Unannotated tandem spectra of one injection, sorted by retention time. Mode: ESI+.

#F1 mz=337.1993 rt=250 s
109.1026	55
113.0920	53
114.0645	83
125.0607	100
151.1089	64
153.0456	57
209.0459	57
217.1244	51
219.0003	84
243.0997	60
250.0922	83
283.1937	51
289.1426	70
295.1466	82
300.2021	62
305.1652	77
311.1535	61
319.2853	57
320.1847	57
321.9907	64
335.1754	57
335.2008	53

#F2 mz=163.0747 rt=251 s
97.0543	14
105.0320	47
106.0388	9
120.9949	8
125.9860	13
131.0443	7
139.9792	8
145.1069	9
163.0769	100

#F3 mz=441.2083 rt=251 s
153.0137	12
155.1012	11
197.0841	13
197.1762	9
223.0137	10
233.1094	10
253.1164	10
255.0843	16
259.0685	10
267.0516	10
281.0768	10
281.1402	11
293.7958	10
305.1550	11
349.0703	10
378.2282	11
409.2495	13
424.2007	10
425.3028	9
432.2679	12
439.1913	10
441.2080	100

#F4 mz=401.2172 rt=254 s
101.0589	63
111.0790	75
125.0943	67
135.0803	67
145.0999	54
161.0548	63
167.0870	58
173.0600	53
175.1006	52
185.0501	79
189.1096	59
193.1220	73
209.1182	62
213.1189	100
225.0970	78
227.1238	57
245.1415	52
335.3435	54
336.1850	69
355.1175	75
367.2104	60
383.2443	53

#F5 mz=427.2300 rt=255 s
105.0749	6
113.1028	6
127.0800	5
154.0879	6
163.0794	6
165.0962	5
189.1068	5
191.1682	9
211.0940	6
213.1273	7
217.1453	6
227.1246	7
239.1273	14
260.7256	6
261.1174	7
267.1233	6
269.1024	7
330.2191	6
371.1789	6
373.2099	6
425.2291	6
427.2293	100

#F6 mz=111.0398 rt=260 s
88.0220	56
88.5254	71
90.5257	61
96.0096	61
98.5123	100
99.5269	65
101.2787	17
107.5179	65
108.0132	19
108.5365	52

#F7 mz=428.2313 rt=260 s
143.1023	100
167.0713	48
167.1073	47
172.0883	73
186.8118	52
189.1094	47
221.1119	52
229.1232	61
233.1944	53
238.8505	50
253.1860	53
263.2030	54
271.1181	75
327.1410	50
350.2376	51
359.2611	67
375.2264	55
378.1007	62
394.0050	54
394.2260	53
410.2369	66
411.2684	58

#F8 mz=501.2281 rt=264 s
99.0424	15
125.0964	16
135.0755	15
137.0605	19
140.0652	17
151.1115	17
181.1147	18
193.1218	15
198.7678	20
217.0836	15
221.1385	21
234.1425	17
237.0749	17
261.1911	16
264.1649	16
267.1199	17
282.7960	16
351.1386	15
403.2529	14
407.2026	15
464.5120	14
501.2311	100

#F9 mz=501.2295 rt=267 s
83.0492	24
123.1209	19
124.0513	23
125.0920	18
155.1409	18
159.0126	17
163.1098	23
166.0913	21
193.1523	21
247.1442	18
279.2370	19
283.1423	18
297.0695	21
315.8317	19
317.1367	19
351.1350	19
382.1784	27
463.1892	21
469.2199	21
481.1803	20
499.2476	20
501.2321	100

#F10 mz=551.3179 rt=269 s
118.0867	64
119.0479	82
127.0696	65
199.1296	59
205.0870	58
233.1125	64
261.1461	58
264.1165	62
305.1759	76
307.0959	58
307.1447	59
315.2101	65
337.2023	60
350.1931	64
409.2149	70
430.2204	80
505.2664	60
515.2939	60
532.2270	59
548.3093	68
549.3004	100
549.3475	95

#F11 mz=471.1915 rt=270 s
137.0559	36
175.1109	34
191.1048	36
207.0961	31
227.0576	36
230.1535	32
241.0801	31
241.1078	34
267.1589	39
301.0984	100
311.2099	33
321.1247	37
335.1793	32
351.6640	34
365.1633	34
384.1277	34
399.2628	36
433.2853	36
435.2727	60
439.2896	36
469.2731	34
471.1942	75

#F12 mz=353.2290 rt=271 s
83.0826	16
95.0456	14
99.0800	15
113.0963	19
117.0714	18
125.0941	15
129.0560	17
163.0817	11
173.0701	19
179.1030	26
183.1374	11
191.1075	20
193.1217	12
194.1092	19
195.1326	16
217.1245	18
239.0993	18
308.2150	13
320.1207	12
320.2559	14
351.1719	17
353.2300	100

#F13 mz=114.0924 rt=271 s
81.4957	12
97.0621	16
98.7676	13
114.0908	100

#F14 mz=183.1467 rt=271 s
97.9690	41
109.1026	31
131.9812	42
132.9674	34
141.9568	29
156.1387	100
159.9701	37
160.0319	11
161.8730	18
165.0807	7
177.9873	38
183.1462	58

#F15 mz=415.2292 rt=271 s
127.0740	71
137.0930	100
145.1021	96
155.0417	69
159.1178	72
165.0628	76
167.0700	75
175.1055	79
189.1312	90
201.0529	79
201.1234	69
205.1523	72
243.0935	100
251.1970	72
263.1351	79
293.1793	93
301.1743	74
335.1827	85
343.2891	100
361.2358	79
381.2226	88
397.2195	87

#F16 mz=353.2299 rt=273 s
101.0587	33
127.0741	26
140.1451	37
159.1154	20
174.1704	25
175.0372	20
193.0085	25
197.1177	28
214.1092	31
222.8683	23
231.9090	24
235.1291	23
239.0779	35
251.1782	24
278.2246	26
299.2009	26
308.1140	20
320.1849	26
337.2351	20
351.1708	22
351.2148	27
353.2305	100

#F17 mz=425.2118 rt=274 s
109.0695	27
125.0964	21
137.1047	26
139.0764	33
147.0941	23
147.1158	21
173.1225	22
175.1503	26
179.1296	33
194.1619	23
209.0805	24
211.1322	23
228.0322	24
235.1688	23
239.1332	22
248.1815	21
311.2204	22
393.2302	27
395.0514	32
404.2275	21
423.2600	33
425.2137	100

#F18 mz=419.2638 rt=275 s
97.1013	77
118.0435	66
133.0729	84
167.0709	75
182.0656	100
187.1325	74
189.1148	66
227.1264	69
245.0720	70
247.1365	66
269.1478	80
291.7515	99
322.2227	67
335.1282	76
359.2309	71
375.2263	80
383.1581	75
384.2679	67
387.2353	95
403.1769	70
417.2348	67
417.2661	75

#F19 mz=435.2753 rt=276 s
95.0591	42
145.1021	35
171.0909	55
209.0747	39
211.1321	48
213.1125	32
214.1324	33
232.1209	41
275.1723	37
277.1446	37
295.1843	33
305.1619	38
320.2168	32
329.1071	30
370.2790	33
402.2713	38
416.2541	44
416.6761	30
416.7126	37
419.2039	35
433.2535	60
435.2725	100

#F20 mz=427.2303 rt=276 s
143.1070	21
147.1059	21
161.0975	18
163.0817	19
169.1229	19
199.1295	18
203.1414	18
211.0079	18
227.1277	20
239.0901	21
247.1733	21
283.1436	19
295.1501	19
330.1248	19
369.2812	19
375.2570	21
385.1452	18
393.2605	17
404.1634	18
409.2791	18
410.1683	28
427.2303	100

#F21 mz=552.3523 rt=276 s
81.0727	29
124.0557	32
159.0827	36
187.1516	39
208.1043	31
212.1652	32
242.1244	30
269.1478	30
289.0380	28
289.0853	33
290.2074	50
308.2191	33
309.1685	37
309.1930	29
333.2130	31
337.1510	37
345.1037	33
456.2625	36
494.2980	29
525.9986	35
550.3353	42
552.3513	100

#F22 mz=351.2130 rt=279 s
107.0874	33
125.0985	22
135.0847	27
153.0948	36
165.1292	21
179.0950	31
202.1311	20
203.1385	19
214.1149	20
223.0938	26
227.2012	20
239.0962	22
245.1124	33
307.1584	22
307.3013	24
319.2144	31
326.1420	25
329.1286	21
332.2086	25
333.2021	26
333.2965	22
351.2180	100

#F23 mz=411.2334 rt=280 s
107.0874	48
109.1091	46
124.1221	44
133.0889	38
165.0577	51
191.1020	37
213.1314	55
239.1239	42
243.1245	35
249.1129	36
275.1920	33
293.2168	39
309.1336	46
357.2066	34
375.2069	33
377.2197	34
378.2745	35
386.7307	45
393.2515	36
400.1130	37
404.7590	39
411.2369	100

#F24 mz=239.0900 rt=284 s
95.0863	45
125.0652	23
157.0210	33
163.0742	34
164.9352	35
168.1162	18
168.1420	11
180.9729	44
182.0737	35
185.1311	26
193.1218	38
207.0790	38
208.1703	9
211.1062	37
221.1267	38
239.0930	100

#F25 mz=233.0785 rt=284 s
81.8730	29
107.0875	26
129.0516	32
135.1148	32
155.0748	40
169.0842	30
173.0835	44
174.9689	39
209.9467	28
217.1077	37
218.1217	48
218.7652	15
231.0350	49
233.0786	100

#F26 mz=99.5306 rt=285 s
79.0167	43
88.0229	100
96.0132	17

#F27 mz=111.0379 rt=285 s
87.0029	99
96.0054	61
97.0288	100
99.0147	94

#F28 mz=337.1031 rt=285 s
85.1025	38
99.0424	62
105.0748	93
109.0653	62
109.0985	78
127.1144	85
153.1269	59
165.0884	93
191.0553	77
205.0898	78
213.0197	61
214.0975	74
237.8714	35
259.0877	42
261.0401	55
271.1377	74
275.2350	29
299.1355	68
301.1675	84
303.2445	100
334.8663	17
335.2156	65

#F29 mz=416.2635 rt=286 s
125.1008	49
143.1034	46
171.1013	48
175.1161	44
186.9395	55
189.1121	100
191.0746	48
193.1632	46
211.1271	50
213.1387	42
222.1122	52
227.1280	95
228.1292	46
229.1449	50
230.1624	46
231.1739	46
245.1529	58
330.1791	43
333.2022	45
343.1787	47
347.6789	51
399.2402	68

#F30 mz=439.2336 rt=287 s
123.0746	27
135.0848	28
149.0948	28
167.1073	30
198.1545	29
210.0417	33
289.1057	35
298.1633	30
317.1012	27
325.2202	27
329.1937	28
366.2163	31
387.2550	33
400.2206	34
403.7760	30
405.2573	28
405.2993	28
419.2285	33
425.3111	28
428.2393	31
437.2561	41
439.2320	100

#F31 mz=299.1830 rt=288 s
93.0694	15
111.0382	14
135.0825	11
144.0051	12
159.0753	19
165.0450	14
177.0894	13
181.0531	12
193.0168	13
211.1062	18
217.0807	10
221.0380	15
237.1331	11
240.2258	9
243.0596	13
263.2385	15
276.9064	13
279.2368	14
283.1705	11
283.2642	10
297.1687	11
299.1826	100

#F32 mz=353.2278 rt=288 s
81.0691	40
93.0790	32
97.0641	40
121.0977	49
132.0818	32
147.0797	52
149.0934	53
163.0742	38
167.1065	100
168.1111	35
171.1195	39
181.0852	32
183.1375	35
231.2102	37
242.1523	41
267.1459	38
309.2106	34
319.2003	47
331.9515	50
335.8602	44
337.2080	33
351.1771	37

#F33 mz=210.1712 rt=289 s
81.0870	80
100.1015	53
101.1007	74
111.1387	49
138.1238	70
149.0606	100
149.1264	46
152.0219	6
152.8220	19
158.0189	45
165.1318	52
175.0898	59
179.0285	57
186.9396	26
193.1328	47
193.1604	63
195.1271	47

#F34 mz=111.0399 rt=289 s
92.0653	58
96.0093	51
97.0305	69
99.0187	74
100.0301	100
100.9988	17
102.0323	70
111.0402	60

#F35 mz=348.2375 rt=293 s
82.0890	26
93.0714	22
97.1013	29
99.0761	20
125.0927	21
143.1035	23
171.0956	65
172.0935	24
189.1118	60
190.1196	26
203.1415	21
217.1481	21
243.1464	26
280.2378	23
283.1907	23
284.1684	21
303.0370	27
311.2170	19
313.2028	100
314.1972	29
315.2137	25
328.9126	20

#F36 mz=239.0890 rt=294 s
110.0704	24
129.0720	22
133.0844	18
163.0752	19
167.0329	8
203.1302	20
223.1149	15
225.1267	22
239.0897	100

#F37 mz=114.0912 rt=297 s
97.6938	14
114.0908	100

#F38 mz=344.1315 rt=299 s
155.0767	11
167.0662	11
187.0972	10
187.1407	9
234.0695	9
236.0745	15
250.8663	9
251.0805	12
253.0879	9
258.1031	10
273.0869	13
279.1969	9
284.0777	11
291.0708	10
291.1644	10
307.1864	10
310.2076	9
322.1164	12
326.2426	12
333.1006	9
342.2660	11
344.1293	100

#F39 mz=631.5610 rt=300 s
129.1058	12
151.0381	10
177.0312	9
191.1323	11
197.1896	18
211.1091	10
224.2386	11
239.1517	9
250.2514	10
251.2556	10
262.2427	10
280.2606	43
281.2677	14
298.2726	45
305.1897	10
316.2845	100
317.2189	10
317.2864	29
355.1827	10
399.2190	11
433.9145	10
604.2445	11

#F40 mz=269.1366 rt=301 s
79.0539	20
123.0438	10
139.0718	15
147.0509	5
155.0593	14
211.2046	12
241.1297	16
250.9408	14
251.1721	18
251.1926	11
267.1981	20
269.1378	100

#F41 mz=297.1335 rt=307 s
99.0801	15
111.0403	14
113.0647	13
125.0964	21
133.0643	100
134.0688	12
147.0630	12
155.1137	14
221.1534	15
237.1454	12
239.0166	14
239.0890	19
239.1487	12
241.1882	16
261.2234	14
279.1983	13
279.2337	13
280.2378	16
285.1008	14
295.0821	14
295.1845	15
297.1309	18

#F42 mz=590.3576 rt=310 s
93.0694	77
169.1230	85
175.0767	70
176.1120	78
184.1667	77
215.1810	68
227.1307	77
230.2530	70
245.1281	77
245.1592	68
279.1306	77
293.0944	84
305.2870	100
329.1613	74
367.2100	73
369.2415	81
408.2102	80
413.2152	69
413.2439	74
435.2075	69
511.2540	69
541.9710	69

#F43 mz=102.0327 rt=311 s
79.0185	65
87.9800	33
88.0220	93
90.0205	59
97.0289	100

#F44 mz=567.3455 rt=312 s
107.0957	28
123.1187	30
125.0957	51
171.1065	46
262.9063	30
287.1148	28
354.8436	41
370.2217	30
387.2302	46
388.2384	43
408.2342	30
409.0741	28
447.8557	33
513.3328	32
540.7175	33
541.7858	29
547.3511	37
548.3563	28
564.3215	30
565.3259	35
565.3635	32
567.3428	100

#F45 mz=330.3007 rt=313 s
106.0696	38
109.0633	46
125.0973	44
126.0967	50
137.1374	47
143.1048	35
147.1159	44
150.0625	47
157.1032	33
165.0910	49
184.1046	39
189.1165	100
207.1190	41
209.0547	46
211.0601	33
229.1293	41
231.0592	36
246.1220	44
294.2744	58
295.2255	47
312.2889	40
330.3043	52

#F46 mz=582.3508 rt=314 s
83.0483	55
91.0590	61
105.0687	61
109.1027	72
133.0821	62
175.1110	53
181.1308	52
191.1022	59
195.0994	68
245.1624	59
293.2205	54
297.1174	69
307.7722	59
335.2210	56
349.1746	62
357.0792	73
357.1881	59
377.2278	59
495.3066	63
528.3497	57
579.3568	80
580.3237	100

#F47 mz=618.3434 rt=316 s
80.9475	34
97.0994	35
171.1014	54
177.1265	38
187.1109	37
223.1326	33
227.1289	78
228.1253	33
306.1769	34
379.2169	35
397.2318	44
413.2150	46
445.2531	38
457.1464	41
467.2411	33
582.3156	36
583.3104	100
584.3152	40
585.4091	34
603.3166	56
616.0345	35
618.3432	43

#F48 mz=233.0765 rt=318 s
155.0717	39
158.0891	55
163.0769	17
173.0763	51
185.0609	48
210.9505	16
217.1100	66
233.0773	100

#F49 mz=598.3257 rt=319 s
119.0913	33
140.0675	41
215.1869	28
225.1505	27
241.1542	33
245.0715	30
265.1409	28
286.1322	29
326.1818	31
339.0118	31
341.2225	27
367.2557	34
409.2186	50
411.2242	35
413.2059	27
437.1881	28
461.7356	29
498.2220	27
546.3953	29
595.3029	27
595.3368	85
598.3331	100

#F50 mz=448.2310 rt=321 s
111.0821	27
119.0839	31
129.0695	34
133.0632	55
134.0696	39
135.0893	29
151.0747	30
195.1520	31
226.1208	28
233.0789	27
242.1707	28
250.2180	33
257.1393	30
268.2679	42
268.3004	33
277.1809	27
277.2173	33
297.1309	100
329.8792	30
385.2387	27
394.2219	32
415.2123	29

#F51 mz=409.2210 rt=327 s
107.0505	22
165.0910	30
200.0058	30
211.0918	25
216.0480	24
223.0821	24
224.0095	25
243.0658	25
310.9540	26
313.0539	26
348.0424	23
349.1411	26
355.2891	46
373.1999	28
373.3074	25
377.3127	30
388.1828	28
389.2175	26
391.2163	25
402.2117	38
407.3712	29
409.2214	100

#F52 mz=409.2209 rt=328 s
95.0514	20
99.0820	23
209.1180	24
221.1208	20
223.1712	31
227.1265	23
231.1317	39
238.0770	24
255.1193	23
266.2045	22
271.0625	31
295.1947	36
307.1412	22
330.2118	22
340.1951	31
340.2757	48
343.2121	36
354.7464	33
356.2982	34
370.1989	22
387.2316	21
409.2211	100

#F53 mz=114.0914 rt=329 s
106.1187	14
114.0914	100

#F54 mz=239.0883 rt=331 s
107.0875	9
152.0832	23
163.0733	50
168.0750	22
174.0996	6
192.1037	9
194.9078	32
198.1014	31
239.0894	100

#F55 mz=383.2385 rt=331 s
121.0649	54
139.1139	59
165.0297	43
195.0966	40
212.1300	38
227.1295	47
231.0441	50
237.2342	52
263.0740	56
265.2679	36
293.2136	45
294.0721	38
295.8850	54
299.1562	53
342.6635	43
345.2591	54
349.2042	42
365.2355	46
367.2024	46
367.2341	40
381.2345	100
383.2400	53

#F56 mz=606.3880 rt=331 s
140.0709	69
143.1000	79
163.8698	80
174.0838	69
201.1263	63
211.1005	70
213.1214	100
219.1005	65
257.1938	71
263.1385	79
294.2118	70
314.6669	66
326.1710	63
337.1057	65
363.1641	84
403.2449	71
409.2793	71
541.3419	64
553.3296	66
554.3375	69
567.3972	65
604.8409	79

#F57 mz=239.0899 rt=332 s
150.1307	21
151.1115	23
161.8428	12
163.0742	16
164.0785	18
199.0202	16
208.0872	19
219.9606	23
223.1623	20
224.2446	3
227.1116	24
228.1403	13
239.0872	100

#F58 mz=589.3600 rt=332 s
78.0741	58
121.0955	57
123.0812	57
171.1014	63
179.0978	63
186.1061	65
195.8498	54
202.1595	53
213.1098	63
227.1625	100
228.1373	76
251.1468	58
289.1971	63
320.1672	60
377.1814	57
383.2089	66
420.2142	55
433.2855	58
453.2360	54
520.3425	57
533.2641	61
587.3290	97

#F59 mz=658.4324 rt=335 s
111.1137	16
123.0879	18
147.1231	16
225.2152	17
278.2868	16
289.2851	16
302.0205	16
308.2939	71
326.3059	22
337.1122	25
338.1206	19
339.1059	19
340.1057	17
344.3161	100
344.3615	26
345.3186	22
345.9984	21
395.1623	19
433.2442	17
487.1907	17
619.2115	21
655.4171	20

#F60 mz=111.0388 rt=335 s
86.1087	7
88.0230	71
95.9743	97
97.0250	75
109.0363	100

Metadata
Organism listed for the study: Homo sapiens
Acquired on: maXis
Preparation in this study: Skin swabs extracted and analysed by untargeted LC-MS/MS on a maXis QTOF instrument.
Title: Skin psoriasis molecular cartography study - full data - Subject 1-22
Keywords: Skin, Psoriasis
